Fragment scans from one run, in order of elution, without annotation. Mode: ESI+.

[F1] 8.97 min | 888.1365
644.0123 = 1.000
267.1111 = 0.792
337.0609 = 0.113
268.1105 = 0.112
415.0730 = 0.110
501.0654 = 0.079
523.1896 = 0.079
473.0349 = 0.077
552.8291 = 0.072
398.0641 = 0.069
524.5001 = 0.069
312.1571 = 0.068
185.1191 = 0.067
572.9295 = 0.066
267.0598 = 0.064
398.1116 = 0.064
610.0061 = 0.064
602.0251 = 0.063
245.1277 = 0.062
167.0025 = 0.060
253.1384 = 0.060
301.0723 = 0.060
399.0237 = 0.060
616.0490 = 0.059
151.0741 = 0.058
408.0716 = 0.057
419.0191 = 0.057
471.0198 = 0.057
709.0042 = 0.057
501.6796 = 0.056
860.0746 = 0.055
512.9944 = 0.055
420.1150 = 0.054
526.7141 = 0.054
609.0339 = 0.054
718.7535 = 0.054

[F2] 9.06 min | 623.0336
623.0319 = 1.000
540.0057 = 0.945
477.9889 = 0.388
558.0167 = 0.272
393.9711 = 0.230
475.9942 = 0.182
455.9888 = 0.168
413.9758 = 0.152
415.9719 = 0.121
541.0083 = 0.115
331.9566 = 0.099
351.9615 = 0.077
289.9426 = 0.053
291.9385 = 0.052
373.9616 = 0.052
395.9677 = 0.049
457.9798 = 0.048
391.9773 = 0.046
333.9501 = 0.044
290.9257 = 0.044
329.9587 = 0.040
478.9847 = 0.039
349.9636 = 0.035

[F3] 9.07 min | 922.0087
922.0107 = 1.000
301.0761 = 0.107
644.0287 = 0.101
665.0508 = 0.094
552.3106 = 0.088
292.0211 = 0.083
555.0497 = 0.083
290.9746 = 0.081
164.9369 = 0.079
578.3012 = 0.075
643.9636 = 0.075
274.1250 = 0.074
551.7676 = 0.074
649.2538 = 0.074
656.1115 = 0.069
644.9871 = 0.067
321.1605 = 0.067
543.1305 = 0.067
722.0157 = 0.066
602.9895 = 0.063
796.9875 = 0.063
275.0527 = 0.062
744.1252 = 0.062
445.2115 = 0.061
680.8514 = 0.061
766.2579 = 0.060
381.0896 = 0.059
579.0374 = 0.059
318.8626 = 0.059
811.8377 = 0.059
266.0878 = 0.058
776.9417 = 0.058
542.7650 = 0.057
855.3261 = 0.057
336.9337 = 0.056
560.9263 = 0.056

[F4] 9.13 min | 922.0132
922.0106 = 1.000
269.1226 = 0.161
580.4545 = 0.115
584.1483 = 0.088
183.0801 = 0.087
493.9456 = 0.084
468.0424 = 0.081
752.1609 = 0.078
547.0211 = 0.077
470.9105 = 0.073
676.9481 = 0.072
283.8867 = 0.070
267.0241 = 0.068
384.1588 = 0.068
196.9997 = 0.068
144.0802 = 0.065
159.0696 = 0.065
449.3833 = 0.065
420.1752 = 0.064
616.1095 = 0.064
641.4705 = 0.064
609.7865 = 0.063
158.9108 = 0.062
750.9981 = 0.061
412.0522 = 0.060
343.6967 = 0.059
539.2377 = 0.059
602.2170 = 0.059
641.2078 = 0.059
730.4359 = 0.059
157.0710 = 0.058
301.0698 = 0.057
310.0876 = 0.057
722.9319 = 0.057
776.0046 = 0.056
464.0385 = 0.055

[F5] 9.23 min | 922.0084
922.0191 = 1.000
445.1703 = 0.112
264.8610 = 0.088
771.4516 = 0.086
752.2953 = 0.084
381.8845 = 0.083
894.2381 = 0.079
522.0894 = 0.076
427.2534 = 0.075
140.0648 = 0.074
165.0819 = 0.071
657.8859 = 0.071
756.7885 = 0.070
424.2274 = 0.069
576.1763 = 0.069
623.8989 = 0.069
800.1508 = 0.068
219.0281 = 0.067
638.0450 = 0.067
796.2923 = 0.067
507.2275 = 0.066
622.0357 = 0.065
231.0562 = 0.063
770.1596 = 0.062
904.0601 = 0.061
567.8829 = 0.059
771.2097 = 0.058
488.7141 = 0.057
537.6121 = 0.056
580.4370 = 0.056
696.9889 = 0.056
589.0046 = 0.056
650.1425 = 0.056
751.0511 = 0.054

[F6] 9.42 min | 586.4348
586.4312 = 1.000
235.1158 = 0.285
569.4075 = 0.209
236.1188 = 0.155
190.0460 = 0.071
558.0279 = 0.067
295.1324 = 0.061
419.0280 = 0.061
237.1342 = 0.060
452.9911 = 0.060
387.1610 = 0.056
513.4280 = 0.055
201.1183 = 0.053
378.9547 = 0.053
145.0979 = 0.052
239.0675 = 0.050
448.7907 = 0.049
475.9980 = 0.049
342.1672 = 0.049
506.2282 = 0.047
332.1190 = 0.046
570.4362 = 0.046
291.0867 = 0.044
341.1937 = 0.044
463.3929 = 0.043
382.9252 = 0.042
159.1167 = 0.042
163.1487 = 0.042
282.0396 = 0.042
280.2212 = 0.041
370.1965 = 0.040
404.1152 = 0.040
438.8911 = 0.040
548.1515 = 0.040
122.1039 = 0.040
505.1835 = 0.040

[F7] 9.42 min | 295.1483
120.0797 = 1.000
222.1272 = 0.234
249.1626 = 0.121
267.1479 = 0.118
235.1151 = 0.113
213.9501 = 0.112
121.0840 = 0.105
205.1010 = 0.088
102.9717 = 0.072
107.0518 = 0.069
148.9751 = 0.069
295.1465 = 0.068
105.0363 = 0.060
113.0390 = 0.059
179.1116 = 0.058
261.1054 = 0.055
221.0730 = 0.054
209.1607 = 0.054
209.9293 = 0.054
175.0390 = 0.053
277.1244 = 0.051
172.0633 = 0.050
230.9490 = 0.050
103.0538 = 0.049
170.0318 = 0.048
155.0541 = 0.047
163.1469 = 0.047
203.0836 = 0.045
193.1012 = 0.043
121.0294 = 0.042
130.0591 = 0.042
144.0865 = 0.042

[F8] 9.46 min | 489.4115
444.3501 = 1.000
489.4068 = 0.384
445.3494 = 0.304
426.3419 = 0.098
376.1929 = 0.089
209.1637 = 0.086
267.0530 = 0.080
275.0415 = 0.079
316.8122 = 0.075
203.0308 = 0.073
250.1293 = 0.072
325.2132 = 0.071
421.0242 = 0.071
316.1864 = 0.070
390.0744 = 0.067
243.1676 = 0.066
233.0864 = 0.064
156.0650 = 0.063
268.0912 = 0.060
369.2732 = 0.057
149.0614 = 0.054
197.0997 = 0.052
273.0292 = 0.051

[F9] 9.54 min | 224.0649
209.0080 = 1.000
208.0298 = 0.483
191.0025 = 0.331
186.0493 = 0.308
121.1028 = 0.297
180.0676 = 0.289
149.0478 = 0.266
188.9715 = 0.255

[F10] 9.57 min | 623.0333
623.0321 = 1.000
540.0057 = 0.855
477.9897 = 0.347
558.0165 = 0.296
475.9923 = 0.197
455.9878 = 0.194
393.9699 = 0.183
413.9773 = 0.167
331.9534 = 0.121
415.9724 = 0.114
541.0075 = 0.108
351.9558 = 0.076
457.9822 = 0.068
289.9428 = 0.065
395.9688 = 0.057
287.9458 = 0.048
329.9562 = 0.047
353.9547 = 0.046
478.9810 = 0.043
290.9293 = 0.043
333.9482 = 0.042
416.9616 = 0.038
352.9426 = 0.037
559.0255 = 0.036
168.0024 = 0.036
391.9751 = 0.036

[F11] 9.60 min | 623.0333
540.0059 = 1.000
623.0319 = 0.964
477.9893 = 0.353
558.0159 = 0.307
475.9933 = 0.246
393.9695 = 0.231
455.9884 = 0.214
413.9765 = 0.157
415.9731 = 0.132
541.0088 = 0.127
351.9584 = 0.102
331.9515 = 0.091
457.9791 = 0.065
289.9407 = 0.064
478.9862 = 0.053
329.9585 = 0.051
269.9367 = 0.051
309.9526 = 0.048
353.9545 = 0.047
311.9451 = 0.043
349.9647 = 0.041
373.9671 = 0.038
291.9394 = 0.038
559.0211 = 0.037
352.9432 = 0.036
333.9489 = 0.036
248.9808 = 0.036
287.9446 = 0.035

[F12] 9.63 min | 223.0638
209.0145 = 1.000
191.0013 = 0.708
207.0330 = 0.510
165.0216 = 0.424
191.9992 = 0.424
159.0311 = 0.387
210.0065 = 0.387
175.0112 = 0.375
213.0509 = 0.375
195.1092 = 0.350
217.1161 = 0.325
196.9813 = 0.304
147.1188 = 0.276
184.9546 = 0.276

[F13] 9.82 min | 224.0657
190.9979 = 1.000
210.0067 = 0.567
207.0300 = 0.497
208.0311 = 0.479
201.0138 = 0.387
213.0130 = 0.349
110.0959 = 0.331
176.9831 = 0.320
136.0487 = 0.303
124.0518 = 0.289
196.9734 = 0.282
163.0859 = 0.264
214.7685 = 0.260
202.0445 = 0.257
119.0482 = 0.239
209.0057 = 0.236

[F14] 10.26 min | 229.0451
144.0439 = 1.000
145.0448 = 0.176
116.0496 = 0.134
209.0335 = 0.048
131.0574 = 0.046
167.0709 = 0.039
166.9496 = 0.037
187.1224 = 0.036
169.1222 = 0.035
117.0555 = 0.034
109.0985 = 0.033
111.9868 = 0.032
191.9143 = 0.030

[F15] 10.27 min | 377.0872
377.0826 = 1.000
302.0913 = 0.334
273.0906 = 0.174
285.0863 = 0.118
362.0610 = 0.089
329.0800 = 0.059
330.0919 = 0.047
303.0923 = 0.046
286.0952 = 0.045
105.0343 = 0.045
181.0693 = 0.044
192.0222 = 0.043
210.9742 = 0.043
321.0936 = 0.043
303.0484 = 0.039
175.0832 = 0.036
255.0778 = 0.036
113.0544 = 0.035
131.0574 = 0.035
165.0961 = 0.034
279.1592 = 0.034
246.1072 = 0.032
263.1343 = 0.032
275.1038 = 0.032
333.0652 = 0.031
285.0201 = 0.030
263.1780 = 0.030
274.0904 = 0.030
212.9743 = 0.029
301.0827 = 0.029
361.0613 = 0.029
342.9525 = 0.029
203.1091 = 0.029
360.2108 = 0.028
318.1637 = 0.028
247.0614 = 0.027

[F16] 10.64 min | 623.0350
623.0316 = 1.000
540.0056 = 0.931
477.9895 = 0.411
558.0174 = 0.326
475.9945 = 0.273
455.9875 = 0.216
393.9708 = 0.151
413.9771 = 0.150
541.0112 = 0.134
415.9713 = 0.131
331.9539 = 0.111
351.9613 = 0.059
289.9411 = 0.056
457.9817 = 0.054
478.9826 = 0.051
125.9913 = 0.050
274.9333 = 0.050
311.9448 = 0.046
287.9434 = 0.045
373.9670 = 0.045
248.9794 = 0.044
247.9320 = 0.044
290.9299 = 0.043

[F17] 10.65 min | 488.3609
136.0622 = 1.000
137.0454 = 0.790
335.2922 = 0.129
119.0878 = 0.120
123.1195 = 0.116
352.3201 = 0.112
112.0772 = 0.093
444.3582 = 0.091
110.1094 = 0.089
352.0705 = 0.083
137.0958 = 0.081
147.1674 = 0.079
97.1047 = 0.078
265.1357 = 0.078
299.2746 = 0.078
445.3545 = 0.077
115.0277 = 0.070
301.1649 = 0.068
144.1212 = 0.066
156.0891 = 0.064
456.3542 = 0.064
247.2097 = 0.063
176.1411 = 0.062
214.9350 = 0.060
164.9227 = 0.060
317.9443 = 0.060
197.0911 = 0.059
273.1698 = 0.057
271.1545 = 0.056
341.2086 = 0.056
379.1050 = 0.056
157.0159 = 0.055
212.1720 = 0.054
221.9994 = 0.054
190.0383 = 0.053
263.1616 = 0.053

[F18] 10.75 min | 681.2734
681.2706 = 1.000
635.2653 = 0.212
591.2756 = 0.122
437.1938 = 0.120
277.1551 = 0.080
163.0937 = 0.060
333.2057 = 0.058
97.0662 = 0.056
176.1196 = 0.054
287.1465 = 0.054
592.2721 = 0.053
158.9178 = 0.050
125.0638 = 0.049
239.1245 = 0.048
111.0830 = 0.047
132.0480 = 0.047
237.1328 = 0.046
319.2573 = 0.045
144.0815 = 0.043
383.1946 = 0.042
182.0818 = 0.041
369.2255 = 0.041
227.8877 = 0.040
438.1898 = 0.040
271.1493 = 0.040
123.0389 = 0.040
495.1159 = 0.040
348.1743 = 0.039
305.1688 = 0.037
357.1208 = 0.037
365.1750 = 0.037
391.9926 = 0.037
184.9794 = 0.036
546.2921 = 0.036
115.0761 = 0.036
299.1416 = 0.035

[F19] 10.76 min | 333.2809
225.0426 = 1.000
299.0594 = 0.522
226.0455 = 0.295
223.0619 = 0.265
224.0695 = 0.141
227.0370 = 0.107
227.0222 = 0.099
331.2131 = 0.072
300.0567 = 0.069
235.2512 = 0.061
120.0557 = 0.060
139.0248 = 0.057
209.0090 = 0.056
208.9870 = 0.055
134.0654 = 0.054
138.0548 = 0.054
283.0287 = 0.054
158.1191 = 0.051
107.0493 = 0.048
227.7892 = 0.046
231.1042 = 0.045
253.0503 = 0.044
229.0055 = 0.043
210.9910 = 0.043
215.1096 = 0.043
247.0282 = 0.042
125.9866 = 0.040
149.0987 = 0.040
107.0821 = 0.039
165.1251 = 0.039
243.0512 = 0.039
204.0697 = 0.038
126.0569 = 0.037
207.0399 = 0.037
259.1805 = 0.037
157.0619 = 0.036

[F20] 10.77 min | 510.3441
510.3379 = 1.000
159.0323 = 0.180
131.0102 = 0.090
246.1167 = 0.087
201.1187 = 0.080
453.1533 = 0.080
374.2872 = 0.079
221.1194 = 0.076
437.1571 = 0.076
323.1503 = 0.072
161.0814 = 0.068
227.1432 = 0.068
406.2904 = 0.068
223.0817 = 0.067
181.0933 = 0.066
229.1127 = 0.066
281.1694 = 0.062
391.1702 = 0.061
236.9652 = 0.060
246.0698 = 0.060
472.2564 = 0.060
167.1478 = 0.059
227.1219 = 0.059
206.9991 = 0.055
221.0512 = 0.055
97.0579 = 0.055
356.9842 = 0.055
120.0774 = 0.054
461.0600 = 0.054
508.2409 = 0.054

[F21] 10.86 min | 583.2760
583.2745 = 1.000
558.0325 = 0.107
137.0558 = 0.101
237.1475 = 0.100
186.1230 = 0.083
194.1229 = 0.076
181.0770 = 0.069
263.1593 = 0.067
268.1396 = 0.066
179.0647 = 0.064
420.2554 = 0.064
339.1997 = 0.061
529.3104 = 0.061
108.0532 = 0.059
476.0042 = 0.059
311.2163 = 0.057
538.2777 = 0.057
313.2865 = 0.057
197.0827 = 0.056
312.1247 = 0.055
429.2054 = 0.054
181.1271 = 0.053
466.2092 = 0.053
164.9296 = 0.050
200.1472 = 0.050
295.9603 = 0.050
569.5878 = 0.050
133.1026 = 0.049
165.0847 = 0.049
209.0789 = 0.049
237.1080 = 0.049
540.5403 = 0.049
109.0977 = 0.048
141.0532 = 0.048
291.1913 = 0.048
281.1630 = 0.048

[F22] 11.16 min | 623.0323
623.0301 = 1.000
540.0060 = 0.894
558.0142 = 0.272
477.9897 = 0.261
393.9719 = 0.225
475.9947 = 0.140
455.9904 = 0.137
413.9752 = 0.105
415.9726 = 0.098
331.9543 = 0.098
541.0063 = 0.094
351.9615 = 0.071
333.9479 = 0.056
353.9543 = 0.053
245.9379 = 0.046
373.9624 = 0.044
457.9843 = 0.043
311.9497 = 0.043
478.9948 = 0.041
247.9324 = 0.039

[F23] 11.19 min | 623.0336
540.0077 = 1.000
623.0328 = 0.906
558.0152 = 0.426
477.9897 = 0.409
393.9698 = 0.316
475.9952 = 0.261
455.9851 = 0.249
413.9745 = 0.152
415.9693 = 0.140
331.9558 = 0.132
457.9827 = 0.105
541.0078 = 0.099
289.9445 = 0.098
329.9574 = 0.086
351.9612 = 0.077
309.9505 = 0.062
395.9675 = 0.061
311.9472 = 0.060
287.9462 = 0.054
353.9557 = 0.053
349.9636 = 0.051
416.9533 = 0.050
394.9756 = 0.050
478.9865 = 0.050
373.9677 = 0.047
125.9929 = 0.044
602.0186 = 0.044
277.2202 = 0.043
456.9997 = 0.041
332.9387 = 0.038
333.9525 = 0.037

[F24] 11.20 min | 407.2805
225.0418 = 1.000
223.0651 = 0.716
171.0143 = 0.410
299.0627 = 0.342
226.0440 = 0.299
155.0217 = 0.198
227.0227 = 0.167
224.0642 = 0.140
300.0605 = 0.134
109.1019 = 0.103
301.0589 = 0.102
167.0583 = 0.086
152.9996 = 0.077
172.0137 = 0.067
228.0199 = 0.065
281.0489 = 0.065
299.9733 = 0.062
168.0546 = 0.061
405.1703 = 0.058
141.1272 = 0.058
224.1338 = 0.056
369.2812 = 0.055
405.2020 = 0.054
207.0339 = 0.050
277.1442 = 0.050
364.1620 = 0.048
173.0177 = 0.048
317.0755 = 0.047
208.0301 = 0.045
246.0261 = 0.045
282.0434 = 0.045
361.2312 = 0.045
363.2513 = 0.045
181.0123 = 0.044
405.2625 = 0.044
133.0627 = 0.043

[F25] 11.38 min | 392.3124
392.3132 = 1.000
250.1781 = 0.299
264.1932 = 0.245
375.2975 = 0.154
390.2935 = 0.108
235.1763 = 0.077
158.0832 = 0.071
165.0465 = 0.062
279.1580 = 0.061
376.3046 = 0.056
121.0615 = 0.053
317.3102 = 0.053
223.0688 = 0.052
124.0877 = 0.051
264.0178 = 0.051
310.1297 = 0.050
149.0264 = 0.047
291.1567 = 0.046
333.1625 = 0.046
350.2073 = 0.046
225.9804 = 0.044
161.0263 = 0.044
136.1215 = 0.042
228.0203 = 0.041
335.1894 = 0.041
173.0197 = 0.040
119.0855 = 0.038
333.2048 = 0.038
344.0992 = 0.037
204.0320 = 0.037
302.1254 = 0.037

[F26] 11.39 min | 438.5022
438.5026 = 1.000
242.2809 = 0.105
246.0357 = 0.105
193.0754 = 0.083
199.1324 = 0.078
234.9974 = 0.071
403.2713 = 0.064
127.0697 = 0.063
186.2190 = 0.063
125.0942 = 0.060
259.1990 = 0.060
395.2674 = 0.060
152.0644 = 0.059
163.0706 = 0.057
121.0628 = 0.055
137.0415 = 0.055
194.1337 = 0.053
394.2488 = 0.052
145.0985 = 0.051
298.1400 = 0.051
312.1747 = 0.051
436.2599 = 0.051
243.2908 = 0.051
404.2745 = 0.051
233.0005 = 0.050
382.1873 = 0.050
321.1350 = 0.049
193.9788 = 0.049
319.2225 = 0.049
317.2017 = 0.048
250.0872 = 0.048
165.9073 = 0.047
436.0212 = 0.047
316.1213 = 0.045
356.2367 = 0.044
363.1812 = 0.044

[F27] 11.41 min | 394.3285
394.3297 = 1.000
392.3125 = 0.344
236.1620 = 0.109
250.1736 = 0.062
291.1633 = 0.044
97.0644 = 0.040
193.0841 = 0.037
317.2090 = 0.037
184.8917 = 0.037
149.0213 = 0.036
237.1646 = 0.036
234.0950 = 0.036
187.0580 = 0.034
213.1183 = 0.034
259.1807 = 0.032
333.2530 = 0.032
336.2288 = 0.032
232.0329 = 0.030
328.2193 = 0.030
291.1893 = 0.029
297.0094 = 0.028
140.1030 = 0.028
194.0832 = 0.027
310.1589 = 0.027
265.1898 = 0.027
216.0182 = 0.026
227.0362 = 0.026
133.0656 = 0.026
311.1947 = 0.026
316.1275 = 0.026
135.1185 = 0.025
333.1625 = 0.025
237.1078 = 0.024
305.1750 = 0.023
335.2506 = 0.023
363.2216 = 0.023

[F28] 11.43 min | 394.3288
392.3113 = 1.000
394.3285 = 0.984
236.1593 = 0.339
291.1728 = 0.129
250.1846 = 0.120
149.0260 = 0.078
193.0803 = 0.074
333.2352 = 0.070
336.2330 = 0.068
123.0811 = 0.066
184.1736 = 0.065
123.1176 = 0.059
176.1454 = 0.059
200.0798 = 0.058
237.1615 = 0.057
151.0804 = 0.056
205.1586 = 0.055
348.2312 = 0.054
309.1343 = 0.049
128.0724 = 0.048
207.0801 = 0.048
327.0923 = 0.048
111.0112 = 0.047
333.1895 = 0.047
153.0151 = 0.044
145.9905 = 0.042
194.0477 = 0.041
391.3081 = 0.040

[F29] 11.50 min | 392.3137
392.3134 = 1.000
250.1774 = 0.138
390.2977 = 0.105
295.1313 = 0.031
197.0851 = 0.028
150.0269 = 0.024
136.0993 = 0.024
154.0925 = 0.022
182.0980 = 0.021
390.2567 = 0.021
115.0719 = 0.020
218.1026 = 0.020
338.2481 = 0.020
194.0788 = 0.020
299.9713 = 0.020
111.0542 = 0.019
348.1300 = 0.019
253.2548 = 0.019
207.1788 = 0.018
305.2329 = 0.018
175.1477 = 0.018
352.0645 = 0.017
277.0685 = 0.017
335.2084 = 0.017

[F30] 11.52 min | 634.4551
634.4631 = 1.000
291.2282 = 0.320
247.2086 = 0.215
133.0860 = 0.190
319.2308 = 0.119
235.1326 = 0.113
631.4129 = 0.084
617.4389 = 0.076
392.3116 = 0.070
255.1619 = 0.067
165.0903 = 0.065
361.2638 = 0.060
393.3170 = 0.058
212.1815 = 0.057
292.2341 = 0.057
177.1040 = 0.056
119.0821 = 0.055
111.0806 = 0.054
270.1968 = 0.054
632.4733 = 0.052
131.0802 = 0.052
121.0627 = 0.051
248.1989 = 0.050
221.1418 = 0.049
161.1324 = 0.048
177.1278 = 0.048
193.1156 = 0.047
332.2210 = 0.046
109.0650 = 0.045
178.1144 = 0.045
192.1053 = 0.045
491.2776 = 0.044
169.0527 = 0.044
303.2358 = 0.044
341.2097 = 0.043
119.0474 = 0.043

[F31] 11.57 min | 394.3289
394.3283 = 1.000
392.3097 = 0.111
236.1617 = 0.014
336.2317 = 0.014
351.1944 = 0.014
291.1640 = 0.012
325.2089 = 0.010
266.1620 = 0.009
125.0603 = 0.009
349.2028 = 0.008
103.0118 = 0.008
109.0967 = 0.008
96.9968 = 0.008
376.3024 = 0.008
197.0919 = 0.007
251.2291 = 0.007
133.1078 = 0.007
252.2374 = 0.007
237.1645 = 0.007
280.1854 = 0.007
217.0108 = 0.006
245.1979 = 0.006
338.2322 = 0.006
201.0431 = 0.006
148.1159 = 0.006
320.0455 = 0.005
193.1304 = 0.005
334.2307 = 0.005
135.0851 = 0.005
334.1211 = 0.005
219.1014 = 0.005
282.2716 = 0.005

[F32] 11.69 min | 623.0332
623.0328 = 1.000
540.0052 = 0.802
477.9879 = 0.314
558.0145 = 0.311
475.9896 = 0.209
455.9883 = 0.144
393.9707 = 0.119
541.0065 = 0.115
415.9726 = 0.106
331.9556 = 0.098
413.9755 = 0.095
478.9865 = 0.069
289.9426 = 0.068
351.9673 = 0.057
457.9810 = 0.056
274.9335 = 0.047
329.9578 = 0.043
309.9521 = 0.039
290.9202 = 0.039

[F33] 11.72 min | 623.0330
623.0335 = 1.000
540.0048 = 0.748
477.9877 = 0.291
475.9948 = 0.239
558.0186 = 0.207
455.9897 = 0.131
413.9802 = 0.121
541.0056 = 0.118
393.9709 = 0.114
351.9589 = 0.086
331.9519 = 0.085
289.9426 = 0.061
415.9722 = 0.060
559.0204 = 0.054
457.9824 = 0.051
311.9503 = 0.049
353.9523 = 0.049
291.9463 = 0.045
373.9647 = 0.043
476.9991 = 0.038
287.9474 = 0.038
371.9641 = 0.037

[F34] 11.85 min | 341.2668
341.2671 = 1.000
298.1616 = 0.060
339.1743 = 0.057
111.0482 = 0.054
322.3087 = 0.049
311.2324 = 0.047
193.0887 = 0.044
324.2838 = 0.042
322.1957 = 0.040
326.2239 = 0.040
308.1544 = 0.039
252.0924 = 0.039
109.0929 = 0.038
260.2312 = 0.038
125.0901 = 0.037
177.0923 = 0.037
155.0445 = 0.035
244.1083 = 0.034
179.0872 = 0.033
289.1894 = 0.033
255.1281 = 0.032
278.1422 = 0.032
181.1575 = 0.031
282.1386 = 0.031

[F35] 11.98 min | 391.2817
391.2815 = 1.000
149.0239 = 0.171
123.0382 = 0.086
227.0196 = 0.084
219.0336 = 0.072
225.0482 = 0.064
389.2225 = 0.064
389.2604 = 0.064
335.1914 = 0.061
105.0112 = 0.056
212.0670 = 0.055
332.2673 = 0.052
335.1454 = 0.048
237.1544 = 0.044
249.1093 = 0.044
263.1643 = 0.044
267.2271 = 0.044
174.1207 = 0.043
278.1228 = 0.043
307.2026 = 0.043
247.2115 = 0.042
95.0832 = 0.042
389.3678 = 0.042
211.1509 = 0.040
236.1560 = 0.040
201.0964 = 0.039
277.1124 = 0.039
348.2315 = 0.039
299.0648 = 0.038
373.2723 = 0.038
375.2249 = 0.038
97.0681 = 0.037
149.1279 = 0.037
324.1541 = 0.037
150.0997 = 0.037
223.0547 = 0.037

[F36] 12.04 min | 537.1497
282.2785 = 1.000
285.0091 = 0.508
225.0413 = 0.453
299.0644 = 0.364
355.0651 = 0.362
283.2805 = 0.320
299.3044 = 0.300
281.2906 = 0.263
223.0622 = 0.212
267.0010 = 0.188
284.2908 = 0.176
535.2945 = 0.167
461.2754 = 0.156
356.0612 = 0.152
300.0600 = 0.146
303.0159 = 0.137
281.0478 = 0.135
535.3231 = 0.118
283.0321 = 0.116
285.0461 = 0.112
224.0612 = 0.110
286.0057 = 0.101
535.4073 = 0.096
123.0425 = 0.084
167.0587 = 0.084
357.0699 = 0.081
209.0876 = 0.079
140.1059 = 0.077
227.0244 = 0.076
535.4974 = 0.076
310.3166 = 0.074
535.2637 = 0.072
445.2158 = 0.070
330.0957 = 0.070
256.2575 = 0.069
263.1184 = 0.069

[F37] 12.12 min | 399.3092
399.3090 = 1.000
336.2284 = 0.136
397.3292 = 0.052
123.0420 = 0.050
291.1680 = 0.037
163.0667 = 0.029
181.0965 = 0.025
353.2094 = 0.025
97.1054 = 0.024
372.2877 = 0.024
361.1017 = 0.024
262.1259 = 0.023
273.2227 = 0.023
291.2104 = 0.023
175.1059 = 0.023
292.1607 = 0.023
177.0946 = 0.022
101.0631 = 0.022
343.2310 = 0.022
283.0520 = 0.021
149.0153 = 0.020
352.2625 = 0.020
99.0428 = 0.018
193.0750 = 0.017
150.0841 = 0.017
161.1328 = 0.017
240.1736 = 0.017
340.1746 = 0.017
223.1309 = 0.017

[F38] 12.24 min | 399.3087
399.3064 = 1.000
336.2304 = 0.129
291.1657 = 0.125
237.1076 = 0.107
209.0786 = 0.099
397.1726 = 0.060
355.2026 = 0.044
364.3130 = 0.041
177.0904 = 0.037
396.2233 = 0.036
179.1118 = 0.033
339.2202 = 0.032
340.1189 = 0.032
156.0391 = 0.032
137.1310 = 0.030
337.2271 = 0.030
221.1594 = 0.030
337.2546 = 0.030
149.0548 = 0.029
283.1087 = 0.029
193.0846 = 0.029
206.1181 = 0.028
196.0678 = 0.027
221.1135 = 0.027
249.1605 = 0.027
195.1449 = 0.026
95.0867 = 0.026
273.1538 = 0.026
319.3058 = 0.026
199.0726 = 0.025
311.1848 = 0.025
319.1464 = 0.025
181.0819 = 0.025
225.1612 = 0.024
111.0844 = 0.024
352.1998 = 0.024

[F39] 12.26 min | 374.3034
374.3028 = 1.000
271.1999 = 0.064
95.0838 = 0.058
109.0981 = 0.049
107.0908 = 0.044
229.0186 = 0.044
201.1637 = 0.044
121.1058 = 0.042
310.1563 = 0.041
182.1927 = 0.039
229.0032 = 0.036
372.2733 = 0.035
135.0785 = 0.034
167.0698 = 0.034
227.0183 = 0.034
245.1616 = 0.033
317.2030 = 0.030
266.1134 = 0.030
247.0122 = 0.030
225.0675 = 0.029
318.1349 = 0.029
356.2341 = 0.026
132.9831 = 0.026
154.1271 = 0.026
160.1291 = 0.026
197.0824 = 0.026
173.1412 = 0.025
149.1334 = 0.025
287.1447 = 0.025

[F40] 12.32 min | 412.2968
376.3192 = 1.000
377.3225 = 0.227
378.3235 = 0.021

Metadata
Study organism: Colostethus panamansis
Acquired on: maXis
Sample: extract: ethyl acetate; medium: R2A broth; setting: ventral skin
Project: 3D molecular cartography of the Panamanian rocket frog Colostethus panamansis (Dendrobatidae)
